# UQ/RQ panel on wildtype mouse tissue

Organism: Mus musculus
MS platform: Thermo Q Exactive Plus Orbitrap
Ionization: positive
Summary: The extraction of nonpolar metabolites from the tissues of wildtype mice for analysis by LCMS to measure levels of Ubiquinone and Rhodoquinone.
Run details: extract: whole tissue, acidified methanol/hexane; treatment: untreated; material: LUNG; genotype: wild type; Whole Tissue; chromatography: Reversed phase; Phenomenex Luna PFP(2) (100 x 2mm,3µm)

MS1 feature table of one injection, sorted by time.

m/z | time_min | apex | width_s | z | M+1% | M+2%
685.392 | 1.17 | 6.2e4 | 2 | 1 | 37 | -
641.366 | 1.17 | 5.8e4 | 4 | 1 | 46 | -
729.417 | 1.17 | 4.1e4 | 3 | 1 | 41 | -
861.523 | 1.17 | 2.4e4 | 12 | - | - | -
708.515 | 1.17 | 3.5e4 | 6 | 1 | 59 | -
811.610 | 1.17 | 3.8e4 | 9 | - | - | -
704.552 | 1.18 | 4.2e4 | 8 | - | - | -
601.521 | 1.19 | 3.7e4 | 18 | 1 | 45 | -
665.461 | 1.20 | 3.7e4 | 6 | - | - | -
788.647 | 1.20 | 3.4e4 | 4 | - | - | -
885.549 | 1.20 | 2.4e4 | 12 | - | - | -
680.481 | 1.20 | 3.9e4 | 2 | 1 | 49 | -
678.500 | 1.20 | 2.3e4 | 5 | - | - | -
768.783 | 1.21 | 2.7e4 | 43 | - | - | -
876.517 | 1.22 | 2.3e4 | 9 | - | - | -
788.631 | 1.23 | 3.5e4 | 4 | - | - | -
807.570 | 1.23 | 3.1e4 | 4 | - | - | -
678.502 | 1.24 | 2.3e4 | 9 | - | - | -
772.551 | 1.25 | 4.3e4 | 2 | - | - | -
856.513 | 1.25 | 3.3e4 | 27 | - | - | -
705.604 | 1.25 | 3.1e4 | 2 | - | - | -
757.566 | 1.25 | 2.3e4 | 10 | - | - | -
762.546 | 1.25 | 6.1e4 | 6 | - | - | -
705.585 | 1.25 | 3.6e4 | 28 | - | - | -
860.525 | 1.25 | 3.3e4 | 17 | 1 | 59 | -
858.524 | 1.25 | 3.1e4 | 4 | - | - | -
789.518 | 1.25 | 2.6e4 | 1 | - | - | -
852.501 | 1.25 | 4.0e4 | 61 | - | - | -
806.567 | 1.26 | 6.3e4 | 2 | - | - | -
772.538 | 1.26 | 4.5e4 | 1 | - | - | -
811.608 | 1.26 | 3.6e4 | 4 | - | - | -
768.845 | 1.26 | 3.2e4 | 67 | - | - | -
868.474 | 1.26 | 3.0e4 | 10 | 1 | 52 | -
807.593 | 1.26 | 3.6e4 | 5 | - | - | -
805.583 | 1.26 | 2.7e4 | 19 | - | - | -
788.637 | 1.27 | 3.4e4 | 1 | - | - | -
832.483 | 1.27 | 2.5e4 | 8 | - | - | -
809.609 | 1.28 | 3.5e4 | 15 | - | - | -
884.537 | 1.29 | 2.3e4 | 7 | - | - | -
772.555 | 1.30 | 3.7e4 | 4 | - | - | -
889.574 | 1.30 | 3.3e4 | 1 | - | - | -
811.614 | 1.30 | 3.4e4 | 2 | - | - | -
868.476 | 1.32 | 2.6e4 | 23 | - | - | -
807.597 | 1.32 | 2.9e4 | 2 | - | - | -
762.547 | 1.33 | 5.4e4 | 2 | - | - | -
884.534 | 1.33 | 2.3e4 | 6 | - | - | -
834.510 | 1.33 | 3.0e4 | 3 | - | - | -
885.549 | 1.33 | 2.5e4 | 12 | - | - | -
806.567 | 1.33 | 6.3e4 | 1 | - | - | -
811.611 | 1.34 | 3.7e4 | 12 | - | - | -
858.528 | 1.34 | 3.2e4 | 4 | - | - | -
807.591 | 1.35 | 3.3e4 | 3 | - | - | -
788.634 | 1.35 | 4.8e4 | 2 | - | - | -
762.548 | 1.37 | 5.7e4 | 2 | - | - | -
832.482 | 1.37 | 2.5e4 | 2 | 1 | 45 | -
763.558 | 1.39 | 2.5e4 | 9 | - | - | -
757.563 | 1.39 | 2.4e4 | 4 | - | - | -
704.533 | 1.40 | 5.1e4 | 14 | - | - | -
834.490 | 1.41 | 3.1e4 | 2 | - | - | -
807.594 | 1.41 | 3.5e4 | 3 | - | - | -
805.586 | 1.41 | 3.0e4 | 43 | - | - | -
680.480 | 1.42 | 4.7e4 | 6 | 1 | 49 | -
763.558 | 1.42 | 2.3e4 | 11 | - | - | -
832.509 | 1.43 | 2.3e4 | 2 | - | - | -
832.484 | 1.46 | 2.4e4 | 2 | 1 | 49 | -
762.547 | 1.47 | 5.2e4 | 5 | - | - | -
830.557 | 1.48 | 2.5e4 | 2 | - | - | -
834.490 | 1.49 | 3.4e4 | 2 | 1 | 62 | -
606.553 | 1.49 | 2.3e4 | 4 | - | - | -
762.573 | 1.51 | 4.6e4 | 2 | - | - | -
762.545 | 1.52 | 4.3e4 | 1 | - | - | -
788.654 | 1.52 | 3.3e4 | 1 | - | - | -
708.512 | 1.53 | 6.0e4 | 2 | 1 | 42 | -
789.519 | 1.53 | 2.4e4 | 1 | - | - | -
729.418 | 1.54 | 3.6e4 | 4 | - | - | -
834.512 | 1.54 | 3.1e4 | 3 | - | - | -
765.560 | 1.55 | 5.9e4 | 92 | - | - | -
704.521 | 1.55 | 5.6e4 | 1 | - | - | -
832.481 | 1.55 | 2.4e4 | 2 | - | - | -
641.366 | 1.55 | 5.6e4 | 7 | 1 | 39 | -
685.393 | 1.55 | 5.4e4 | 7 | - | - | -
834.491 | 1.55 | 3.6e4 | 2 | - | - | -
830.557 | 1.56 | 2.8e4 | 1 | - | - | -
788.644 | 1.56 | 3.2e4 | 2 | 1 | 31 | -
830.583 | 1.57 | 2.6e4 | 1 | - | - | -
832.504 | 1.57 | 2.7e4 | 7 | - | - | -
807.593 | 1.58 | 3.7e4 | 4 | - | - | -
708.510 | 1.58 | 3.0e4 | 3 | - | - | -
788.637 | 1.58 | 3.0e4 | 1 | - | - | -
635.541 | 1.59 | 4.4e4 | 72 | - | - | -
809.610 | 1.59 | 3.7e4 | 69 | - | - | -
834.597 | 1.59 | 3.4e4 | 25 | - | - | -
861.520 | 1.59 | 2.7e4 | 19 | - | - | -
811.612 | 1.59 | 4.0e4 | 5 | - | - | -
762.573 | 1.60 | 5.1e4 | 10 | - | - | -
889.577 | 1.60 | 3.3e4 | 117 | - | - | -
834.489 | 1.62 | 3.9e4 | 2 | - | - | -
757.570 | 1.62 | 2.6e4 | 2 | - | - | -
772.555 | 1.62 | 3.9e4 | 8 | - | - | -
856.508 | 1.62 | 2.6e4 | 3 | - | - | -
788.638 | 1.62 | 4.1e4 | 1 | - | - | -
884.535 | 1.63 | 2.8e4 | 15 | - | - | -
757.564 | 1.63 | 2.3e4 | 3 | - | - | -
811.610 | 1.63 | 4.1e4 | 1 | - | - | -
858.526 | 1.63 | 3.6e4 | 34 | - | - | -
834.512 | 1.63 | 3.5e4 | 5 | - | - | -
861.527 | 1.63 | 2.5e4 | 6 | - | - | -
911.556 | 1.64 | 2.4e4 | 6 | - | - | -
788.655 | 1.64 | 3.1e4 | 3 | - | - | -
856.513 | 1.65 | 2.9e4 | 12 | - | - | -
830.584 | 1.65 | 2.7e4 | 4 | - | - | -
811.622 | 1.65 | 3.4e4 | 2 | - | - | -
789.545 | 1.66 | 2.3e4 | 4 | - | - | -
772.570 | 1.68 | 3.2e4 | 1 | 1 | 37 | -
772.561 | 1.68 | 2.9e4 | 4 | 1 | 41 | -
832.480 | 1.69 | 2.4e4 | 3 | - | - | -
811.613 | 1.70 | 2.9e4 | 2 | - | - | -
772.551 | 1.71 | 2.6e4 | 1 | - | - | -
788.653 | 1.71 | 3.1e4 | 3 | - | - | -
834.488 | 1.73 | 3.6e4 | 4 | - | - | -
832.501 | 1.73 | 2.4e4 | 3 | - | - | -
830.585 | 1.75 | 2.7e4 | 2 | - | - | -
860.524 | 1.75 | 3.8e4 | 61 | - | - | -
833.473 | 1.75 | 2.7e4 | 2 | - | - | -
788.640 | 1.75 | 3.0e4 | 2 | - | - | -
811.620 | 1.76 | 2.7e4 | 5 | - | - | -
861.528 | 1.77 | 2.3e4 | 4 | - | - | -
852.497 | 1.77 | 2.9e4 | 27 | - | - | -
834.488 | 1.78 | 3.9e4 | 3 | - | - | -
788.621 | 1.78 | 3.1e4 | 2 | - | - | -
721.557 | 1.78 | 2.3e4 | 8 | - | - | -
708.513 | 1.79 | 3.3e4 | 9 | - | - | -
705.581 | 1.79 | 2.3e4 | 2 | - | - | -
832.498 | 1.80 | 2.8e4 | 3 | - | - | -
835.497 | 1.80 | 2.7e4 | 1 | - | - | -
762.576 | 1.80 | 4.0e4 | 5 | - | - | -
815.682 | 1.80 | 3.5e4 | 3 | - | - | -
830.561 | 1.80 | 2.3e4 | 5 | - | - | -
788.634 | 1.81 | 2.5e4 | 2 | - | - | -
772.567 | 1.81 | 3.4e4 | 7 | - | - | -
820.595 | 1.82 | 2.5e4 | 2 | - | - | -
832.480 | 1.82 | 2.5e4 | 4 | - | - | -
788.650 | 1.83 | 3.2e4 | 3 | - | - | -
820.600 | 1.85 | 2.5e4 | 2 | - | - | -
772.579 | 1.87 | 3.1e4 | 3 | - | - | -
834.595 | 1.87 | 2.9e4 | 6 | - | - | -
858.513 | 1.87 | 2.6e4 | 1 | - | - | -
811.645 | 1.87 | 2.8e4 | 3 | - | - | -
820.583 | 1.88 | 2.6e4 | 3 | - | - | -
856.519 | 1.88 | 2.3e4 | 5 | - | - | -
830.560 | 1.89 | 2.7e4 | 1 | - | - | -
772.563 | 1.89 | 3.0e4 | 2 | - | - | -
762.579 | 1.89 | 3.9e4 | 7 | - | - | -
858.515 | 1.91 | 3.0e4 | 3 | - | - | -
788.655 | 1.91 | 2.8e4 | 3 | - | - | -
811.645 | 1.93 | 3.0e4 | 2 | - | - | -
721.556 | 1.93 | 2.4e4 | 9 | - | - | -
830.586 | 1.94 | 2.9e4 | 3 | - | - | -
680.480 | 1.94 | 6.2e4 | 2 | 1 | 40 | -
708.511 | 1.94 | 4.8e4 | 8 | 1 | 40 | -
834.489 | 1.94 | 3.4e4 | 5 | - | - | -
815.676 | 1.95 | 3.3e4 | 1 | - | - | -
788.638 | 1.96 | 3.4e4 | 4 | - | - | -
832.483 | 1.96 | 2.4e4 | 3 | - | - | -
705.569 | 1.96 | 2.4e4 | 2 | - | - | -
772.574 | 1.97 | 2.8e4 | 7 | - | - | -
858.524 | 1.98 | 2.5e4 | 3 | - | - | -
762.576 | 1.98 | 4.2e4 | 1 | - | - | -
654.553 | 1.99 | 3.2e4 | 83 | - | - | -
832.504 | 2.00 | 2.4e4 | 3 | - | - | -
817.573 | 2.00 | 2.4e4 | 1 | - | - | -
797.585 | 2.01 | 3.6e4 | 77 | - | - | -
741.532 | 2.01 | 2.6e4 | 30 | - | - | -
832.487 | 2.01 | 2.4e4 | 2 | 1 | 54 | -
830.583 | 2.02 | 3.3e4 | 4 | - | - | -
788.652 | 2.04 | 3.2e4 | 1 | - | - | -
830.560 | 2.04 | 2.7e4 | 3 | - | - | -
884.531 | 2.04 | 2.5e4 | 2 | - | - | -
856.511 | 2.04 | 2.4e4 | 12 | 1 | 55 | -
701.411 | 2.04 | 2.4e4 | 3 | - | - | -
834.488 | 2.04 | 3.2e4 | 3 | - | - | -
705.543 | 2.06 | 3.2e4 | 7 | - | - | -
789.526 | 2.07 | 2.7e4 | 1 | - | - | -
788.636 | 2.07 | 2.7e4 | 2 | - | - | -
708.511 | 2.07 | 3.3e4 | 5 | - | - | -
601.520 | 2.09 | 3.5e4 | 20 | - | - | -
811.646 | 2.09 | 3.2e4 | 4 | - | - | -
768.662 | 2.09 | 2.8e4 | 1 | - | - | -
776.671 | 2.09 | 2.7e4 | 1 | 1 | 33 | -
808.578 | 2.09 | 5.9e4 | 1 | - | - | -
830.560 | 2.09 | 2.8e4 | 2 | - | - | -
729.418 | 2.09 | 4.0e4 | 2 | - | - | -
834.507 | 2.09 | 2.7e4 | 1 | - | - | -
773.439 | 2.09 | 2.7e4 | 1 | - | - | -
834.488 | 2.10 | 3.2e4 | 2 | - | - | -
772.578 | 2.10 | 3.2e4 | 2 | - | - | -
788.624 | 2.10 | 3.1e4 | 1 | - | - | -
757.571 | 2.10 | 2.6e4 | 2 | - | - | -
832.488 | 2.10 | 2.3e4 | 1 | 1 | 46 | -
820.589 | 2.11 | 2.8e4 | 6 | - | - | -
